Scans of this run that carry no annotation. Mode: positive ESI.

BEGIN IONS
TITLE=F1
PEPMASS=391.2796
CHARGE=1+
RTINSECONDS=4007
95.096 10
121.103 15
131.001 6
133.124 15
151.102 10
195.192 17
294.343 100
304.281 7
326.774 8
332.310 6
335.215 18
356.372 10
373.385 14
385.121 17
END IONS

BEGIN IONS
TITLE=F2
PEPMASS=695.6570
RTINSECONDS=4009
141.997 55
249.180 23
311.388 100
339.418 42
355.285 19
373.245 33
399.327 33
498.512 30
578.496 28
619.683 21
620.685 65
621.453 47
640.454 60
677.755 36
END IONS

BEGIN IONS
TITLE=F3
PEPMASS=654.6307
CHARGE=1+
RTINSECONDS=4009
205.168 8
215.217 8
269.257 6
311.359 7
369.363 5
501.379 7
511.537 7
531.692 4
567.537 6
573.668 5
619.647 8
636.797 53
637.713 16
654.633 100
END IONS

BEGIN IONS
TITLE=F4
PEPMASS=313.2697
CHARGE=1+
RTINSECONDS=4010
95.084 11
97.100 4
103.074 2
109.100 7
111.116 1
117.090 1
123.115 4
125.131 1
137.131 2
151.146 1
221.224 1
239.234 4
257.244 12
313.270 100
END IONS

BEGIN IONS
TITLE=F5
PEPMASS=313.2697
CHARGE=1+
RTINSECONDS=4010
83.066 13
95.095 21
109.046 24
125.147 9
137.094 15
139.135 4
151.141 11
165.171 7
221.188 14
239.245 100
257.212 99
END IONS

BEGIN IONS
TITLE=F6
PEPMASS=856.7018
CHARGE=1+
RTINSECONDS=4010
184.064 100
185.098 25
536.583 11
552.597 13
574.522 12
576.396 9
600.470 16
604.575 12
715.810 18
716.552 8
820.900 13
837.765 12
838.841 40
840.827 9
END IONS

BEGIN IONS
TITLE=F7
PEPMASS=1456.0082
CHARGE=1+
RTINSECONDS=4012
575.515 69
577.619 27
591.592 15
603.425 60
613.684 32
849.599 61
850.521 18
852.496 40
855.584 51
877.928 20
879.304 100
880.641 80
881.736 17
1393.973 25
END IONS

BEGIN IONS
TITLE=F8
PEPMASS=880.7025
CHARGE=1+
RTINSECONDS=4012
184.016 100
697.808 7
739.812 15
820.956 4
821.763 20
852.297 5
862.183 5
862.863 7
END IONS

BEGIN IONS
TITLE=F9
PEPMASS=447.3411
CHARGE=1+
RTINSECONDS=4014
99.074 18
123.157 6
141.146 100
289.295 99
307.223 44
334.284 6
367.307 6
404.719 5
411.331 10
415.880 6
429.363 34
430.246 13
431.253 34
434.092 7
END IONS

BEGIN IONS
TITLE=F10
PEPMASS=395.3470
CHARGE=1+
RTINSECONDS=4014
93.069 2
95.084 13
97.100 12
107.084 3
109.100 10
111.115 6
121.100 8
123.115 5
135.115 8
149.130 5
163.146 3
303.301 5
321.311 8
395.347 100
END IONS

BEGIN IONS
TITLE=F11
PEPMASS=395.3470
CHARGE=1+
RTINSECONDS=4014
107.148 12
109.132 23
111.134 13
121.105 21
135.177 29
139.114 10
177.214 16
195.212 10
233.285 11
237.291 9
303.309 100
322.389 34
359.353 13
377.432 48
END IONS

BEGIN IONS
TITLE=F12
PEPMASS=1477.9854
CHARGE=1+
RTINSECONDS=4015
95.084 6
109.100 4
256.955 12
265.249 8
274.965 100
601.510 44
603.526 45
END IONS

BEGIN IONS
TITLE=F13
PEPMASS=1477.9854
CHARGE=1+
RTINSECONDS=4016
601.531 35
602.547 5
603.560 35
857.508 4
859.535 4
874.709 4
875.523 100
876.534 14
877.491 87
END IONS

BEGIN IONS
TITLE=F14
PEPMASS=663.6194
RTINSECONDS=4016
339.306 16
551.327 16
552.388 5
607.378 100
608.426 23
645.717 69
END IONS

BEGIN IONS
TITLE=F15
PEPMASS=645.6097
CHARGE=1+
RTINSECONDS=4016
93.069 5
95.084 41
97.100 100
107.084 5
109.100 31
111.115 54
121.100 12
123.115 17
125.131 12
135.115 13
137.131 7
149.130 7
265.249 6
645.606 17
END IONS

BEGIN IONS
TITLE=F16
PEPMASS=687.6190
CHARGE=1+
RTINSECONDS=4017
93.069 20
95.084 100
97.100 59
107.084 20
109.100 67
111.115 23
121.100 48
123.115 30
135.115 45
137.130 12
149.130 20
163.146 7
265.249 9
687.615 20
END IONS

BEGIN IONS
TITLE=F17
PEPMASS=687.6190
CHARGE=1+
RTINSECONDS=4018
247.221 9
265.223 33
321.269 14
331.303 19
349.315 100
377.374 22
405.358 39
423.413 12
431.376 12
433.419 11
595.566 6
613.626 38
631.708 9
669.681 27
END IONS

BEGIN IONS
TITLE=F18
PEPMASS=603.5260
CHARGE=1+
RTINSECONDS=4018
93.069 10
95.084 52
97.100 27
107.084 10
109.100 37
111.115 15
121.100 37
123.115 15
135.115 34
149.130 18
163.146 9
247.239 16
265.249 40
603.526 100
END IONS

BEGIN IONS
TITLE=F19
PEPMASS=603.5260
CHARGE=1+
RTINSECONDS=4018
149.060 9
163.070 6
191.139 5
247.200 20
263.185 5
265.253 100
266.291 6
320.379 4
321.376 31
323.305 7
529.669 19
547.658 7
585.704 5
END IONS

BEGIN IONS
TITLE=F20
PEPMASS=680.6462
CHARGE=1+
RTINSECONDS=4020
311.246 8
383.318 4
398.426 7
422.357 4
620.657 7
624.494 6
662.532 100
663.489 39
664.407 4
END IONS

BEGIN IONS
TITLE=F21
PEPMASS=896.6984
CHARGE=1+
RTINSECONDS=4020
183.993 51
479.312 27
502.289 24
528.253 36
570.431 39
573.496 26
601.508 27
613.639 28
615.854 29
633.487 24
639.572 29
834.081 24
837.012 44
879.277 100
END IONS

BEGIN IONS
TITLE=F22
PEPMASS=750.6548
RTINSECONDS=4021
109.100 4
184.071 100
185.074 21
186.075 7
237.218 5
251.234 5
265.249 7
437.357 7
451.372 76
465.388 44
479.403 42
561.480 9
575.496 26
589.511 43
END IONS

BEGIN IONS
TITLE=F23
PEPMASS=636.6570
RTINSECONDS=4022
268.296 100
286.306 25
368.384 27
618.645 70
636.655 10
END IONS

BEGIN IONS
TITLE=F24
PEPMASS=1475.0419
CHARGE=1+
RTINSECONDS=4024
601.628 35
853.659 38
854.526 31
855.594 37
871.689 71
872.444 48
873.660 100
874.697 77
875.523 99
876.548 43
882.569 61
898.573 30
900.671 58
1457.065 35
END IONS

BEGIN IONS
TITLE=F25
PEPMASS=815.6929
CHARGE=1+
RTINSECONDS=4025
184.007 100
392.344 15
393.400 10
423.454 6
424.405 6
797.853 40
798.847 5
END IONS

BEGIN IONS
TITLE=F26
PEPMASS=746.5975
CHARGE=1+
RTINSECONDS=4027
183.967 100
184.994 14
728.951 4
END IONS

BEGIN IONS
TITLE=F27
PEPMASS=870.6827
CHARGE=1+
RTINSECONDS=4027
184.002 100
587.641 5
588.630 4
811.749 4
852.972 8
END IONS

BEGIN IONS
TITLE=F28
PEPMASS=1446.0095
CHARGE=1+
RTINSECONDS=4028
573.563 22
842.615 26
845.337 27
847.270 31
867.504 30
871.564 71
873.591 27
874.778 18
886.811 20
891.323 19
897.661 25
1383.170 20
1390.424 39
1428.193 100
END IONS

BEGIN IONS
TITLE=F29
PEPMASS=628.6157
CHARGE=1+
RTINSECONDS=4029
291.322 11
341.299 31
342.361 36
345.337 16
346.421 25
415.258 57
488.496 11
495.586 11
568.531 29
593.662 17
601.203 17
610.544 81
611.587 100
612.514 12
END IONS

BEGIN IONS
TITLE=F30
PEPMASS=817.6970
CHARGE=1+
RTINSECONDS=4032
183.976 100
185.047 17
186.219 4
671.733 11
693.705 11
799.691 17
END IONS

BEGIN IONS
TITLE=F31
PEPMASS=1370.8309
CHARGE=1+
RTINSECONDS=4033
577.648 14
632.629 13
677.527 12
783.767 16
808.615 13
908.615 17
988.221 17
1078.703 12
1171.710 12
1269.599 12
1285.006 14
1311.467 19
1353.314 16
1354.069 100
END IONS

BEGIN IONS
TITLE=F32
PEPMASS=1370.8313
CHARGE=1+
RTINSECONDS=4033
533.323 22
810.614 18
826.991 15
878.498 20
1211.368 14
1216.211 22
1285.163 25
1325.249 16
1331.075 30
1334.046 19
1338.073 12
1352.592 100
1353.246 16
1354.073 19
END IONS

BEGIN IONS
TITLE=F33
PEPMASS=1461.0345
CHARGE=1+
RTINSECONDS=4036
339.329 45
601.751 51
605.534 43
849.621 41
851.711 48
858.468 100
871.595 50
881.674 44
897.690 69
1108.904 36
1232.886 36
1414.012 35
1431.266 37
1443.282 79
END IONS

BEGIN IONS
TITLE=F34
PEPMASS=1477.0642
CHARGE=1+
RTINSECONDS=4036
95.084 6
256.956 11
274.965 100
275.968 5
550.983 4
601.511 42
602.513 32
603.542 6
606.770 4
870.588 4
1163.246 5
1298.563 12
1377.927 5
1418.118 5
END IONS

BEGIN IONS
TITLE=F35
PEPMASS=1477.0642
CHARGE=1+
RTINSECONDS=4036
601.512 42
602.529 24
603.577 6
858.513 5
873.543 17
874.548 11
875.530 100
876.474 75
877.479 17
878.617 9
900.512 4
END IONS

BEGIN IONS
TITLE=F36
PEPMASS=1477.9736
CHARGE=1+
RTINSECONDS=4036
95.084 7
256.955 11
265.249 8
274.965 100
601.510 9
602.513 12
603.525 60
604.529 12
605.531 5
END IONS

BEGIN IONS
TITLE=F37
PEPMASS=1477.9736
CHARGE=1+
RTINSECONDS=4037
601.605 9
602.600 12
603.624 36
604.613 12
875.589 28
876.593 36
877.581 100
878.560 38
879.565 11
END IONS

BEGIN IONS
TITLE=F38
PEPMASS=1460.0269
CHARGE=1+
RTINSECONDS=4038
835.182 33
848.663 76
859.628 82
861.645 38
873.513 48
875.581 36
879.547 37
885.488 61
899.336 39
1399.206 35
1401.540 86
1405.685 39
1424.246 34
1442.335 100
END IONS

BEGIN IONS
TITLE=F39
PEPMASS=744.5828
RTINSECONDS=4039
183.990 95
504.470 5
603.570 100
684.652 5
726.749 8
END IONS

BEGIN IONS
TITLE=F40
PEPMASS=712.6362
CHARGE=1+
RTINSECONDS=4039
95.084 24
97.100 6
109.100 19
123.115 9
137.131 6
155.141 9
183.172 15
211.203 14
239.234 8
439.373 71
467.403 100
495.434 89
523.465 38
END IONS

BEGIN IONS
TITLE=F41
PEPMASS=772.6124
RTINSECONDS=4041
184.109 100
371.426 8
468.694 8
504.464 16
510.574 8
516.422 17
521.417 10
567.357 6
606.490 8
713.751 6
726.728 7
735.849 14
738.036 8
754.693 12
END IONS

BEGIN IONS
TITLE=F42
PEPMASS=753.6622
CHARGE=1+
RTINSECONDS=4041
361.273 20
362.272 32
364.284 33
365.282 32
390.378 22
392.320 100
393.314 82
612.681 13
655.626 27
694.597 24
695.540 47
710.637 16
735.673 63
736.687 33
END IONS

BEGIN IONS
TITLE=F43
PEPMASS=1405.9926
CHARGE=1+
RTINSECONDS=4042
770.832 32
818.058 24
826.800 100
887.784 22
937.422 63
1007.028 51
1119.967 52
1137.139 45
1196.682 35
1360.047 49
1361.661 75
1367.393 36
1387.928 59
1388.600 67
END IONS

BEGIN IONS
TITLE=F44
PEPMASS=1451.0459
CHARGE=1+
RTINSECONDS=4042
135.116 6
256.955 10
274.965 100
575.497 25
576.499 20
601.516 18
602.510 16
604.531 9
673.601 5
762.611 6
1269.077 9
1297.771 11
1391.401 5
1425.290 5
END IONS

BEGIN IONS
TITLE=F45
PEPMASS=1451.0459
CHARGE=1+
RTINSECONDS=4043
575.619 34
576.550 16
601.671 24
602.655 21
847.635 18
849.526 82
850.600 71
855.648 12
873.592 21
874.704 18
875.529 69
876.555 100
877.568 16
878.604 27
END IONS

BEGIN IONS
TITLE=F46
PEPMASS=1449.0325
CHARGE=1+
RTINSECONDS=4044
575.781 23
599.719 52
600.906 30
830.687 33
831.595 19
847.600 38
848.629 57
849.639 18
850.783 44
873.765 32
874.588 100
875.493 47
876.656 51
1386.355 17
END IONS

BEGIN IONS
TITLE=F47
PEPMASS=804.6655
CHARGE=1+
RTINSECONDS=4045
183.997 100
184.999 23
185.979 10
END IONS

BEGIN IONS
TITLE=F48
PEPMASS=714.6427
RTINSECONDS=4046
439.420 37
440.437 100
441.446 93
467.549 18
468.492 57
469.467 65
495.489 11
496.482 44
497.490 50
524.526 38
525.543 72
551.553 10
552.545 31
553.608 60
END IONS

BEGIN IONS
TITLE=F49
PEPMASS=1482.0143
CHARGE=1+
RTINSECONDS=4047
95.084 6
135.115 5
256.955 10
265.249 7
266.253 4
274.965 100
275.968 8
276.969 5
603.525 36
604.529 50
605.531 22
END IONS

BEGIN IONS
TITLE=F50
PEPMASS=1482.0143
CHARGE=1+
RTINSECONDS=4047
603.582 30
604.575 35
605.534 12
859.440 4
860.521 5
876.768 8
877.588 81
878.544 100
879.522 39
880.541 5
END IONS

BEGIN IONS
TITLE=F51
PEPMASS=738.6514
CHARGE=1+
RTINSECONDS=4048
95.084 27
97.100 10
109.100 19
127.110 14
155.141 13
239.234 9
265.249 15
439.373 100
465.388 80
467.403 39
493.419 42
521.449 20
549.480 58
577.511 51
END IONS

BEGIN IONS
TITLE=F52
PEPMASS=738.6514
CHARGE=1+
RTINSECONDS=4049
439.393 100
465.431 63
467.458 36
493.465 35
521.489 19
549.543 68
577.561 68
721.642 21
END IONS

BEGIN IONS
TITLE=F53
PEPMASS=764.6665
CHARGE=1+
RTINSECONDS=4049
465.429 100
493.448 76
519.556 5
521.473 7
547.509 17
575.514 71
603.550 22
747.653 28
END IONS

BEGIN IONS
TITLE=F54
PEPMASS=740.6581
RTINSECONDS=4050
439.373 34
440.376 100
441.378 73
465.386 27
466.390 68
467.395 77
468.406 23
469.407 23
494.421 28
495.424 34
550.482 29
551.487 63
578.513 41
579.517 86
END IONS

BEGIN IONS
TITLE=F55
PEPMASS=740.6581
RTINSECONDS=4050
439.434 41
440.437 89
441.423 71
466.470 55
467.467 67
468.478 27
469.474 26
494.484 21
495.493 26
550.533 34
551.537 64
578.580 43
579.563 100
723.656 40
END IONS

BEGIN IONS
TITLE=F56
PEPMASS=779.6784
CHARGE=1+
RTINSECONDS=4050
410.931 13
597.514 42
608.768 26
637.493 21
652.468 36
656.736 34
720.401 27
721.417 100
730.488 16
737.374 34
751.691 32
762.408 22
764.890 58
771.070 38
END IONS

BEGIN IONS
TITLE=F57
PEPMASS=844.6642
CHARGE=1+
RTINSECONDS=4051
184.072 100
185.186 16
276.267 9
502.678 17
504.554 13
520.548 13
591.522 24
593.344 36
682.531 11
703.572 17
785.832 34
788.686 10
798.182 10
810.019 14
END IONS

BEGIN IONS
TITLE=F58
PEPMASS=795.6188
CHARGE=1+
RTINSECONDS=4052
196.981 100
199.054 17
477.705 14
517.746 12
587.512 13
617.708 11
645.912 15
657.585 12
671.666 12
699.632 15
713.657 22
763.770 16
764.603 19
777.801 35
END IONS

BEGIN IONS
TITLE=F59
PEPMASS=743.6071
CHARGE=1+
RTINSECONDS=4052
95.084 3
109.100 3
127.110 3
184.071 11
439.372 14
461.353 10
465.387 12
467.402 4
487.369 9
549.481 3
571.460 3
577.510 12
599.492 9
743.605 100
END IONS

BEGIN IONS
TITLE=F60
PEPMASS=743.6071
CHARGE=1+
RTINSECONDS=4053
439.435 10
461.412 71
462.389 10
465.430 9
487.445 68
488.443 11
489.464 17
515.456 14
571.562 34
572.549 8
577.616 17
599.588 100
600.573 21
683.538 9
END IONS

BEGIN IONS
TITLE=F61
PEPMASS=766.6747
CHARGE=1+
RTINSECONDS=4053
95.084 25
109.100 18
121.100 16
184.071 35
465.387 37
466.391 100
467.394 90
493.418 17
494.421 49
495.425 48
576.499 25
577.502 48
604.531 17
605.532 40
END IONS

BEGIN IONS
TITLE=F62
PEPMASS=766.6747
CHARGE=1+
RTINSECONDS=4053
347.122 12
466.498 17
577.590 17
620.672 44
621.850 12
642.770 70
668.657 30
680.041 11
681.547 13
707.619 100
723.633 11
735.698 12
748.848 40
749.666 11
END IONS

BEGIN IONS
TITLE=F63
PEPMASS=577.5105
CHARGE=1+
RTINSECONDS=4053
95.084 49
97.100 24
107.084 5
109.100 36
111.115 11
121.100 19
123.115 17
135.115 20
137.131 9
149.130 10
239.233 13
247.239 9
265.249 20
577.511 100
END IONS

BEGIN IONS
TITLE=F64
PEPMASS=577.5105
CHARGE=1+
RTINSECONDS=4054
121.065 5
135.078 9
151.137 5
165.149 6
221.145 5
238.170 5
239.238 59
247.178 29
265.178 100
266.288 5
313.300 17
321.312 40
322.349 6
503.584 16
END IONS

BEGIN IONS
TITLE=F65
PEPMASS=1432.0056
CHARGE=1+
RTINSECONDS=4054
454.691 19
577.613 30
579.634 41
852.573 23
853.511 100
854.451 64
855.591 50
919.644 19
1132.143 29
1344.664 20
1371.637 38
1376.975 22
1413.266 21
1414.294 83
END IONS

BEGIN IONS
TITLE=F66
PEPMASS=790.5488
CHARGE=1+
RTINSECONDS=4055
181.091 32
184.145 100
534.709 31
593.222 22
605.588 19
667.627 32
678.996 32
695.774 16
702.700 31
731.638 18
747.724 56
770.964 36
772.860 85
781.591 33
END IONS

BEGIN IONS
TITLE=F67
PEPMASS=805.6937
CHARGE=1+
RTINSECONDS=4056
184.071 100
185.074 25
186.075 22
682.641 5
END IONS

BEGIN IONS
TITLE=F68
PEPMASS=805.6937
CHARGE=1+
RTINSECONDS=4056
184.073 43
185.185 24
188.088 24
522.510 24
523.440 24
550.675 29
555.198 27
633.816 23
663.602 52
682.707 43
747.625 98
748.978 62
763.634 85
788.833 100
END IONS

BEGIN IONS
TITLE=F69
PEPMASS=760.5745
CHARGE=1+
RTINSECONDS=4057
184.079 100
184.781 4
496.695 5
END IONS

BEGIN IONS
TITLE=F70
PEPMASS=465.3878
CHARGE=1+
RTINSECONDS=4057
95.084 33
97.100 18
109.100 44
111.116 9
121.100 21
123.115 9
127.110 55
135.115 23
137.131 7
149.130 10
155.141 8
247.239 8
265.249 18
465.388 100
END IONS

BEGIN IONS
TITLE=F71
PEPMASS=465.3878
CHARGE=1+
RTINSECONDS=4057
109.083 7
121.037 8
123.150 4
127.044 24
135.077 7
149.152 6
155.155 6
201.173 7
237.247 11
247.221 18
265.228 100
321.232 20
391.424 6
END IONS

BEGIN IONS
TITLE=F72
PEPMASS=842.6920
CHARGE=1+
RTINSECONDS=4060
184.104 100
360.279 13
391.291 14
468.423 10
506.662 10
541.632 12
550.630 9
626.613 16
718.647 19
719.711 10
781.618 19
783.704 11
799.563 12
824.826 23
END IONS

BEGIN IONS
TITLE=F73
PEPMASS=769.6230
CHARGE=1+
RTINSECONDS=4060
95.084 2
109.100 2
127.110 2
184.071 8
265.249 3
465.387 23
487.369 20
493.419 4
515.399 3
575.495 4
597.476 4
603.526 11
625.507 9
769.621 100
END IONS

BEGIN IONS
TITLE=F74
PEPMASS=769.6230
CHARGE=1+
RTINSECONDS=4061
465.518 11
487.402 100
489.531 4
513.403 4
515.446 17
569.523 5
597.523 26
603.585 13
625.567 80
628.657 6
710.648 10
END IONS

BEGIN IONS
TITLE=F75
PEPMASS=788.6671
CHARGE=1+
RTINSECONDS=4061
183.996 100
252.174 11
282.049 18
463.275 11
467.513 24
504.356 16
524.547 14
532.692 21
665.372 9
690.485 10
692.712 12
763.826 10
770.795 62
771.836 9
END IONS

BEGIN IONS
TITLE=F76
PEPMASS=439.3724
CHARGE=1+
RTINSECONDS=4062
95.084 57
97.100 15
109.100 81
111.115 5
123.115 20
127.110 100
137.130 8
239.233 18
327.074 51
383.136 61
439.372 100
END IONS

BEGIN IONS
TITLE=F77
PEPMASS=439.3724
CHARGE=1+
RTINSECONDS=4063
111.151 4
123.144 14
127.057 44
137.177 6
151.102 8
165.182 4
221.225 12
239.175 100
383.248 30
421.489 5
END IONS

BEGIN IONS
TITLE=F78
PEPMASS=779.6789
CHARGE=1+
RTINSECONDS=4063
108.966 5
184.071 100
185.074 33
186.075 25
399.166 5
474.908 5
481.010 6
508.448 4
551.199 4
567.087 5
655.608 6
END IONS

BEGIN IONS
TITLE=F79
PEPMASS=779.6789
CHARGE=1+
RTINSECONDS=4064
184.107 31
185.089 11
291.034 17
509.595 15
523.496 15
551.586 23
597.790 15
635.515 28
655.644 100
721.811 8
737.650 30
747.573 15
761.504 64
764.588 22
END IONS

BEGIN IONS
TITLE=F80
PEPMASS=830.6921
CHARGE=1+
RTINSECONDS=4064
184.098 100
185.058 11
550.578 5
567.625 4
577.374 9
592.666 6
601.663 4
633.647 10
689.721 10
769.750 4
788.541 6
793.818 9
812.025 7
813.651 10
END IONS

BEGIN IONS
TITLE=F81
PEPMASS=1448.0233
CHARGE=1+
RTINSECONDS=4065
573.587 43
601.620 36
765.912 13
829.635 11
847.457 80
849.540 50
855.527 13
871.481 27
873.541 88
875.629 100
899.497 25
967.632 18
1387.898 11
1430.317 60
END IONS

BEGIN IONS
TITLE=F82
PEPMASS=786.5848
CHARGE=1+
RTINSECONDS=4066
184.069 79
296.863 18
372.711 20
490.265 15
503.499 100
534.384 18
550.285 16
575.540 20
610.963 23
684.703 25
699.592 22
741.305 19
768.852 43
769.697 30
END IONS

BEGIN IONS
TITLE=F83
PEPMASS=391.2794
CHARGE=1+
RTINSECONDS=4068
149.028 37
191.237 23
195.035 22
219.199 43
221.244 27
265.157 39
294.264 100
303.161 29
313.148 23
334.211 18
351.214 26
359.131 20
373.379 87
374.273 15
END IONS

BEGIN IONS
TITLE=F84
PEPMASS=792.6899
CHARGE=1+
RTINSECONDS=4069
95.084 8
109.100 6
121.099 4
146.980 9
184.071 100
185.075 9
492.406 11
493.410 15
494.421 13
495.423 11
602.512 5
603.517 12
END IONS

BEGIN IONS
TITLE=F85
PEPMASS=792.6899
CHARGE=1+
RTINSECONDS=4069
492.482 28
493.459 47
494.444 33
495.503 34
520.532 15
521.462 27
575.487 16
602.533 20
603.591 57
631.645 13
668.624 12
733.673 24
757.599 13
775.744 100
END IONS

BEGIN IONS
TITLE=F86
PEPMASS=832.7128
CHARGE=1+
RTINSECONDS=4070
184.045 100
185.043 21
559.607 12
575.699 15
576.570 42
580.275 13
647.670 20
691.580 90
745.693 13
773.643 21
774.661 17
789.663 18
815.001 41
815.769 23
END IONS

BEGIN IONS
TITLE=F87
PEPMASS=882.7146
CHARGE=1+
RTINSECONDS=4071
183.996 100
580.775 15
600.446 28
601.549 16
626.777 13
712.927 12
758.791 12
781.239 15
795.514 12
823.713 58
838.769 13
839.740 28
864.176 34
864.893 24
END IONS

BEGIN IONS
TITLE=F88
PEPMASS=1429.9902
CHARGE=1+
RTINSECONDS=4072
550.533 4
577.604 26
578.595 47
579.560 16
603.666 7
851.607 50
852.554 100
853.537 54
1370.430 6
1394.277 7
1412.212 11
1430.005 23
END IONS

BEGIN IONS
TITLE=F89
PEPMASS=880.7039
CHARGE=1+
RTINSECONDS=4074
183.994 100
614.518 5
697.699 6
739.654 22
820.672 17
821.739 58
837.672 64
END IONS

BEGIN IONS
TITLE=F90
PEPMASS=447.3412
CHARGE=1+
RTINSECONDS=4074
141.126 76
289.206 100
307.134 30
334.151 4
337.340 7
345.178 6
359.302 10
373.210 4
387.349 10
388.876 14
405.401 12
429.398 27
430.140 24
431.139 16
END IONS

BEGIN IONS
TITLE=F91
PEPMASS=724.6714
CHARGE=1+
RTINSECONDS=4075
91.053 15
95.084 31
97.100 13
109.100 14
119.084 23
120.965 14
121.100 16
129.053 17
203.177 26
266.281 27
313.269 24
361.269 100
364.256 43
706.697 66
END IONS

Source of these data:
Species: Homo sapiens
MS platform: LTQ Orbitrap Velos
Strain: Calu-3
Method: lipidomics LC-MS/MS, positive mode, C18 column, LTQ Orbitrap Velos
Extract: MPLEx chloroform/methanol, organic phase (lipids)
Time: 24 h
Treatment: mock infection
Material: cultured lung cells, lipid extract
Dataset: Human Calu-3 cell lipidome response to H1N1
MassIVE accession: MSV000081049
